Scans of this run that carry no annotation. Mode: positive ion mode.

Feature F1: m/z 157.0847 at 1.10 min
peak_mz	Abund
88.952	795
89.940	345
97.956	429
100.952	295
106.962	676
115.971	387
116.929	218
116.951	162
116.968	359
118.926	331
120.945	302
122.960	232
124.980	422
133.978	999
134.949	415
134.984	324
136.939	106
137.058	331
138.949	366
140.960	352
142.984	394
143.981	387
148.946	422
152.958	246

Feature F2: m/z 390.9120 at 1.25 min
peak_mz	Abund
121.088	307
149.025	999
149.062	472
157.131	315
197.075	275
203.913	220
223.065	393
233.966	283
249.255	307
282.889	252
288.858	346
294.869	322
300.903	268
304.867	338
306.665	362
308.965	503
310.897	425
312.871	197
318.182	173
332.894	189
336.865	228
346.860	275
347.179	330
352.170	370
354.886	810
358.864	283
361.257	260
364.880	299
364.922	283
365.180	299
365.895	346
370.891	228
371.156	157
372.882	205
375.757	173
388.930	220

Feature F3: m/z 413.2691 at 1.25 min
peak_mz	Abund
179.037	522
210.186	522
212.928	722
216.858	400
227.120	768
234.999	476
281.118	307
291.215	338
292.901	553
295.210	507
308.252	430
313.206	353
316.852	461
320.894	676
322.150	738
324.247	415
327.376	722
328.933	768
331.227	522
331.382	876
334.858	676
334.995	323
338.905	645
340.907	538
341.238	768
358.890	584
359.237	492
367.376	784
370.927	430
375.850	507
378.867	553
380.868	400
383.878	446
390.398	738
398.384	999
398.877	645

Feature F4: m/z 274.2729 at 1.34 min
peak_mz	Abund
45.925	400
121.103	400
130.934	320
130.996	272
134.952	336
137.060	384
139.134	360
142.084	208
144.087	184
158.903	431
161.100	408
167.020	328
170.958	240
176.941	312
180.943	503
184.970	416
186.920	328
193.982	248
194.906	384
195.014	392
198.927	280
206.957	360
207.876	240
212.919	999
213.936	368
215.884	456
223.957	288
224.895	392
224.931	232
232.924	416
234.949	328
234.998	264
250.960	104
252.898	232
252.956	272

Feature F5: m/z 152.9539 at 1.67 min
peak_mz	Abund
67.974	227
116.935	999
117.124	43
117.935	176
134.943	193
134.961	171
135.938	176
152.953	159

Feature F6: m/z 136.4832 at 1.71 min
peak_mz	Abund
87.953	50
116.932	999
120.083	225
134.945	375

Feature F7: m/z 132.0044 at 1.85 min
peak_mz	Abund
63.570	262
72.816	475
97.971	553
108.967	58
115.967	999

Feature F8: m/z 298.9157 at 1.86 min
peak_mz	Abund
75.077	568
103.084	494
121.079	53
129.106	558
134.085	347
159.076	431
170.119	284
187.105	484
194.908	294
203.024	168
203.918	620
212.919	757
214.906	473
222.940	568
229.937	347
230.927	410
234.048	379
234.898	515
239.902	515
241.927	515
246.987	158
249.912	473
250.969	431
254.232	579
255.152	358
256.160	368
257.248	421
260.974	400
263.880	389
264.915	558
265.112	505
266.955	421
269.094	231
269.919	999
270.911	379
278.898	484

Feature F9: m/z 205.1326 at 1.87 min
peak_mz	Abund
51.015	349
104.960	267
105.068	178
106.956	308
120.952	999
121.978	390
131.048	185
134.940	349
138.962	486
145.914	130
157.001	157
160.963	116
170.963	212
174.983	438
184.970	267
194.906	274
196.943	308

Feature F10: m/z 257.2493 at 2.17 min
peak_mz	Abund
91.054	307
107.086	369
118.881	215
120.906	338
131.969	230
133.976	407
134.938	300
142.979	369
148.027	261
156.973	315
158.931	415
159.024	254
167.908	246
174.983	377
182.914	223
183.909	254
185.912	400
186.931	230
190.996	292
195.984	407
198.919	346
199.919	315
200.925	738
201.926	246
216.015	246
216.941	338
217.955	423
218.081	392
218.922	254
230.924	346
232.975	392
234.942	722
235.960	246
236.952	999
238.960	377
254.942	230

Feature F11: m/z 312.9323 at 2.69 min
peak_mz	Abund
110.070	333
120.084	311
123.052	296
131.089	289
134.940	340
138.113	363
162.071	348
167.056	407
168.083	326
169.093	303
171.981	289
180.104	303
180.927	281
198.126	348
201.040	296
201.904	326
209.869	296
210.881	281
215.046	363
223.094	385
229.931	311
238.964	407
249.902	444
254.908	340
257.110	303
258.903	385
267.908	318
273.017	311
275.022	363
276.119	281
276.906	348
276.932	392
278.908	621
286.907	348
294.918	999
312.932	289

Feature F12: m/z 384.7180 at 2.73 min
peak_mz	Abund
109.098	449
110.077	622
116.070	612
129.104	479
157.136	703
169.093	530
169.137	601
171.077	591
175.118	449
185.105	479
185.130	693
198.132	520
199.107	520
207.089	449
217.081	530
224.144	479
226.150	550
230.147	591
234.947	469
244.166	999
244.191	560
245.156	510
256.141	530
260.906	479
280.139	449
284.074	571
285.185	560
289.155	520
299.911	469
317.192	459
323.225	601
331.208	703
337.212	459
358.337	500
376.266	530
382.138	693

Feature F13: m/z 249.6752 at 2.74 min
peak_mz	Abund
70.003	301
83.979	371
110.058	275
111.028	378
128.984	218
132.086	263
134.943	147
135.054	192
146.971	230
158.097	230
158.924	211
166.928	205
175.115	295
177.967	288
180.913	263
180.951	371
183.105	192
186.925	192
192.120	192
198.930	307
202.099	269
204.931	135
206.920	250
208.132	275
209.103	224
211.092	461
212.145	320
214.926	282
215.035	230
216.941	813
220.151	224
229.919	397
230.925	224
234.948	999
234.989	230
235.943	269

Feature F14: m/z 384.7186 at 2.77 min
peak_mz	Abund
91.056	511
103.058	566
104.049	511
129.101	910
143.122	633
147.135	488
157.059	466
157.106	500
163.085	522
167.079	522
173.094	522
185.062	488
185.089	522
188.921	500
228.128	500
237.122	522
244.166	477
271.056	633
271.151	466
271.180	577
279.939	666
289.160	688
293.865	500
297.194	999
298.682	566
315.911	566
331.206	522
332.234	533
341.377	621
344.124	588
350.165	644
354.922	477
363.229	733
364.918	588
380.161	533
382.690	588

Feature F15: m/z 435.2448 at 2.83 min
peak_mz	Abund
129.102	894
159.074	683
168.060	486
171.117	657
175.126	592
176.061	618
184.103	710
187.100	526
203.102	670
204.109	486
234.140	592
244.204	486
245.124	552
253.009	579
313.206	762
316.668	513
317.164	749
324.166	526
325.188	552
337.146	486
349.942	736
354.181	999
360.297	683
364.918	592
377.147	683
378.866	657
379.251	710
386.208	579
387.233	539
394.855	526
397.904	500
401.850	552
416.246	565
416.490	710
421.334	644
429.374	565

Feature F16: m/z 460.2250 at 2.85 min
peak_mz	Abund
117.049	481
120.079	999
130.053	545
143.999	472
147.075	472
156.088	381
184.097	390
191.117	427
192.118	409
215.151	390
219.110	672
227.175	463
230.157	463
233.097	390
233.170	390
241.078	418
245.118	381
247.124	418
260.084	463
269.901	409
289.142	618
332.154	418
336.080	445
370.214	418
380.852	500
384.825	472
391.164	472
397.166	445
399.194	509
408.001	381
410.838	445
414.239	581
448.819	518
450.747	454
451.182	409
451.212	554

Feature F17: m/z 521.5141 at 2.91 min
peak_mz	Abund
135.054	398
147.073	379
166.086	444
190.077	453
199.149	426
204.089	398
210.033	453
231.781	407
236.009	370
261.151	389
262.112	500
294.121	370
301.166	462
310.918	583
331.216	564
357.208	389
388.902	537
404.491	601
404.845	426
414.450	592
426.456	462
427.279	426
428.208	500
428.801	398
433.977	398
435.126	407
438.693	490
451.493	999
470.239	426
478.491	564
485.267	509
498.497	389
499.940	398
507.493	879
511.912	407
517.512	379

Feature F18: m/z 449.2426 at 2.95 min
peak_mz	Abund
102.053	353
120.080	999
138.057	396
145.097	396
149.065	353
181.101	370
185.097	344
186.092	370
191.971	362
197.106	422
203.102	732
204.106	405
209.970	336
226.135	431
231.109	370
243.030	431
263.070	388
263.099	758
279.204	577
295.159	379
297.048	508
332.238	405
334.929	388
354.001	344
359.215	344
377.220	396
385.813	422
396.836	517
400.165	353
404.846	396
406.204	413
411.145	344
415.176	379
415.853	353
417.160	344
428.867	353

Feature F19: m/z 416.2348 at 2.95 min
peak_mz	Abund
97.048	360
102.055	471
116.075	408
120.076	360
127.092	392
129.106	431
157.131	352
159.112	368
171.002	376
171.149	360
172.146	400
173.128	384
187.072	999
201.119	352
230.161	352
245.140	559
254.149	360
266.056	416
277.105	408
283.689	392
285.168	360
294.145	352
301.031	376
301.093	384
317.200	512
319.076	392
320.897	360
321.879	503
326.653	464
331.223	352
335.811	424
336.128	344
337.205	384
347.683	503
360.853	431
400.714	456

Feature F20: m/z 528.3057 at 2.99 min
peak_mz	Abund
104.058	192
120.078	243
136.073	229
155.081	353
156.872	202
169.981	206
198.090	192
205.078	270
213.089	252
218.108	243
228.745	275
240.137	183
244.129	188
273.138	206
279.048	252
302.132	999
312.116	215
313.671	234
315.103	197
317.072	234
338.082	192
368.964	238
376.012	188
384.837	215
392.365	257
395.488	211
401.001	183
433.932	234
434.840	215
443.162	238
445.938	252
451.487	211
469.213	192
476.822	188
492.842	302
517.109	197

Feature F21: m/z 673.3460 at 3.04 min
peak_mz	Abund
115.082	293
120.066	199
185.127	204
186.075	204
214.175	328
215.093	179
217.117	999
218.119	179
219.123	268
278.079	253
310.151	199
328.180	234
330.189	179
342.205	219
373.171	184
384.147	239
394.211	194
427.238	209
431.231	199
441.226	224
450.330	204
457.225	249
458.223	179
458.274	184
468.507	179
472.835	214
473.220	194
522.738	199
536.971	184
553.762	189
562.554	278
570.080	249
590.741	303
605.749	244
641.285	199
645.169	219

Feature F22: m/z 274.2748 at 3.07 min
peak_mz	Abund
106.082	282
125.082	282
132.075	275
152.054	320
152.083	229
152.951	801
153.017	313
158.931	259
162.930	252
194.906	236
195.006	76
196.919	252
198.930	297
199.065	297
200.944	412
203.913	320
212.920	206
216.946	290
225.173	290
234.950	999
244.941	313
247.973	46
251.919	488
252.973	290
254.874	153
263.073	320
274.271	259

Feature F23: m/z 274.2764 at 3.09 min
peak_mz	Abund
73.005	342
98.970	287
121.083	333
132.077	426
140.913	462
149.074	462
158.971	342
162.939	370
168.029	342
168.925	361
170.062	324
179.045	407
186.086	426
186.931	361
191.935	823
195.053	351
195.915	333
198.926	426
198.956	574
201.926	444
212.931	518
215.954	370
216.941	426
218.961	342
221.926	462
227.978	370
230.925	314
234.910	370
234.950	999
235.899	287
237.916	453
239.927	435
242.918	462
248.932	296
255.245	333
259.069	333

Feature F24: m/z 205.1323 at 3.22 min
peak_mz	Abund
116.986	368
120.952	535
120.978	438
123.874	114
130.155	228
131.050	324
134.943	587
138.962	289
138.990	315
140.121	324
144.957	324
145.063	245
156.967	394
158.923	219
161.072	324
165.006	412
166.955	587
172.219	315
174.986	999
175.052	272
177.081	430
182.984	526
184.967	315
198.939	342

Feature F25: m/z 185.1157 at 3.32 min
peak_mz	Abund
81.875	153
88.958	253
91.914	161
97.959	205
100.927	214
104.957	227
106.963	371
111.961	179
115.967	685
119.933	253
120.956	231
124.974	436
125.971	196
128.062	148
128.935	157
131.977	205
133.978	999
134.945	209
134.982	161
135.968	153
138.958	205
142.896	87
142.983	646
143.136	61
143.870	65
152.954	214
156.970	297
156.985	257
158.904	122
158.974	179
163.965	222
168.925	227
174.971	205
174.979	476
177.007	83
178.920	192

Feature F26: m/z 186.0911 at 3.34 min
peak_mz	Abund
92.902	298
97.957	272
98.962	260
104.960	305
115.967	266
120.950	240
124.972	999
128.937	182
133.982	422
134.943	357
136.944	370
138.960	292
142.985	993
144.982	350
152.946	357
154.957	221
156.976	253
174.997	324
178.920	292

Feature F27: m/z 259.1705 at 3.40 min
peak_mz	Abund
71.884	112
112.110	155
112.123	95
124.977	147
129.136	267
130.064	999
131.068	256
133.986	161
135.068	131
143.999	120
159.089	114
171.059	106
171.932	150
174.989	103
179.003	174
198.913	142
199.916	147
200.198	161
200.927	101
203.910	112
203.938	150
207.043	106
207.143	106
210.988	131
212.916	128
214.950	101
215.118	719
215.957	122
216.121	136
218.937	117
223.059	95
224.940	158
234.950	231
236.942	204
254.949	125
254.974	114

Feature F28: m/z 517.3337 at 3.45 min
peak_mz	Abund
116.070	451
130.082	490
133.979	442
141.109	413
145.154	451
159.107	394
169.127	442
171.161	442
185.124	307
199.006	500
215.116	999
230.931	327
237.830	317
240.186	461
254.080	509
257.139	451
263.089	403
282.842	451
286.195	797
301.898	403
329.903	423
332.208	384
351.170	423
367.864	375
370.283	327
379.072	375
386.829	509
392.822	355
400.849	307
410.689	471
420.869	375
441.183	375
455.795	394
457.797	423
483.210	346
502.318	346

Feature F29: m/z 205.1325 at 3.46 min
peak_mz	Abund
98.091	520
100.956	388
105.082	371
110.976	380
112.089	396
112.116	446
117.064	363
120.956	611
122.971	495
131.055	281
132.933	239
134.944	330
138.966	281
140.986	396
146.061	322
149.971	413
150.977	471
156.974	999
158.961	281
160.908	330
161.140	231
169.932	421
170.098	124
170.942	471
173.948	396
174.216	182
174.960	74
175.007	462
175.078	116
176.909	182
179.906	322
183.978	454
184.119	305
184.975	339
202.045	132

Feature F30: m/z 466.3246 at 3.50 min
peak_mz	Abund
145.053	347
158.000	418
200.178	357
201.130	591
207.112	377
231.169	367
239.068	530
243.129	428
253.114	418
262.135	357
279.015	581
284.222	326
288.354	500
292.180	662
295.091	428
337.255	398
348.228	377
351.364	418
358.875	347
364.997	489
370.880	428
381.081	469
398.285	622
400.256	408
407.206	418
409.811	367
410.822	387
411.831	673
412.281	999
413.285	479
425.931	387
429.143	398
441.263	336
446.190	418
446.872	398
447.883	336

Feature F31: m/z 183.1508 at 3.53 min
peak_mz	Abund
88.952	354
97.965	297
97.989	297
98.976	272
104.962	436
106.965	278
115.969	354
119.085	240
120.941	443
120.981	468
121.958	215
124.979	322
126.870	82
133.979	803
134.943	316
135.982	341
138.963	424
142.986	999
143.980	253
148.972	253
151.990	424
152.953	240
154.930	373
156.974	259
158.991	297
170.957	259
174.989	234

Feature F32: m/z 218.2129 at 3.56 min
peak_mz	Abund
58.072	307
83.023	560
97.992	999
106.088	494
116.932	406
119.087	384
131.003	318
134.942	626
145.099	285
156.187	406
157.917	395
158.966	99
162.907	472
162.976	132
166.943	494
168.803	461
168.928	560
169.002	549
176.925	252
184.948	768
192.042	274
195.946	505
197.992	132
198.185	428
200.195	549

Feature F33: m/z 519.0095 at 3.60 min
peak_mz	Abund
120.083	344
146.993	439
175.958	261
219.125	312
268.745	248
372.871	299
377.973	305
384.357	305
388.364	267
395.483	261
395.987	331
403.106	420
416.846	299
416.875	299
417.236	318
420.978	267
430.867	426
431.953	261
432.214	261
448.183	261
450.772	318
451.489	407
451.976	325
451.988	286
460.016	267
480.987	420
485.858	280
497.506	337
497.816	305
497.872	293
498.504	274
499.482	388
507.491	999
507.995	312
517.289	274
517.380	318

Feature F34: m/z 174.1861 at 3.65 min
peak_mz	Abund
106.962	539
106.995	166
112.994	392
114.143	323
116.933	862
116.980	578
117.935	529
120.954	411
121.941	480
122.951	539
124.972	441
131.969	186
138.950	823
139.951	323
140.961	441
143.072	353
145.041	558
152.945	304
156.962	999
157.979	529
171.960	225

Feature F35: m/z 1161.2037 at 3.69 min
peak_mz	Abund
65.927	179
133.988	342
225.884	184
238.195	53
240.191	999
240.753	131
241.196	326
246.153	95
461.088	158
796.627	158
910.630	189
918.709	168
937.821	195
943.996	195
1014.287	63
1033.833	152
1046.682	152
1089.550	158

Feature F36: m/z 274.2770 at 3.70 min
peak_mz	Abund
88.894	389
106.090	264
107.087	316
134.943	404
136.986	242
139.073	360
140.005	330
150.986	330
152.950	330
158.933	375
176.896	250
177.126	257
180.010	367
185.885	455
185.910	375
186.939	353
198.930	654
199.927	367
206.888	360
207.856	301
214.915	279
216.940	441
217.935	301
226.925	345
228.227	330
228.937	264
229.048	279
234.947	654
235.902	419
235.926	264
235.948	389
236.908	345
252.957	404
269.920	309
270.862	257
274.276	999

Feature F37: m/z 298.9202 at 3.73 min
peak_mz	Abund
99.972	454
103.072	500
132.077	620
159.119	833
168.171	757
186.148	726
188.107	726
191.079	605
212.917	666
213.108	863
214.924	666
225.059	605
231.051	605
232.929	696
237.101	878
248.941	469
250.916	666
250.966	590
252.905	500
257.241	515
258.960	636
259.008	530
259.075	469
260.139	545
262.141	741
263.031	469
275.174	999
278.088	605
279.896	363
282.912	424
283.163	620
288.854	379
289.050	348
290.906	515
296.911	348
297.267	469

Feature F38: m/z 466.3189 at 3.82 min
peak_mz	Abund
135.005	358
161.135	614
164.082	412
175.089	513
195.119	412
198.115	376
200.200	385
209.129	449
211.147	376
213.166	999
217.093	403
226.817	394
237.119	403
237.153	348
241.204	522
254.064	431
254.213	394
260.161	550
277.197	376
288.959	367
292.901	367
296.257	458
299.903	440
319.242	431
329.878	467
330.890	348
333.148	422
337.255	495
354.210	422
363.839	504
363.892	412
364.822	403
393.834	367
400.873	486
412.281	605
424.233	578

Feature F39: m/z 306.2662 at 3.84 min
peak_mz	Abund
92.028	168
102.093	172
112.087	195
119.087	206
131.002	161
132.103	370
143.086	198
146.121	202
147.113	157
154.158	206
169.018	123
174.179	131
178.205	146
182.186	138
186.110	161
187.059	127
198.981	153
200.199	595
212.867	262
216.056	187
218.899	180
222.883	172
234.943	138
236.256	180
244.227	999
245.237	359
245.922	153
248.167	138
257.193	165
260.916	374
260.980	135
261.919	206
263.905	225
266.965	161
270.041	138
306.263	296

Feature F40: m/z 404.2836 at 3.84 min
peak_mz	Abund
112.113	522
123.121	467
128.112	513
130.055	449
134.089	358
135.040	339
142.122	412
146.059	367
150.125	614
153.076	513
156.070	358
161.132	348
162.127	440
164.138	742
166.155	403
193.099	348
214.914	559
216.173	376
229.187	568
248.954	376
266.857	586
267.108	367
274.211	376
281.011	385
290.211	358
292.173	376
297.947	522
305.847	504
308.887	376
312.196	422
316.870	348
321.878	376
342.282	367
370.263	376
377.192	440
386.267	999

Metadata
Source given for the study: Bryozoan and Tunicates
Instrument: maXis
Study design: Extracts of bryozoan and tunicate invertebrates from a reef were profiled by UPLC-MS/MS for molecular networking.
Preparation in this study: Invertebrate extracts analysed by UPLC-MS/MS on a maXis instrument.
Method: UPLC-MS/MS, maXis
Material: invertebrate extract (bryozoan or tunicate)
Study: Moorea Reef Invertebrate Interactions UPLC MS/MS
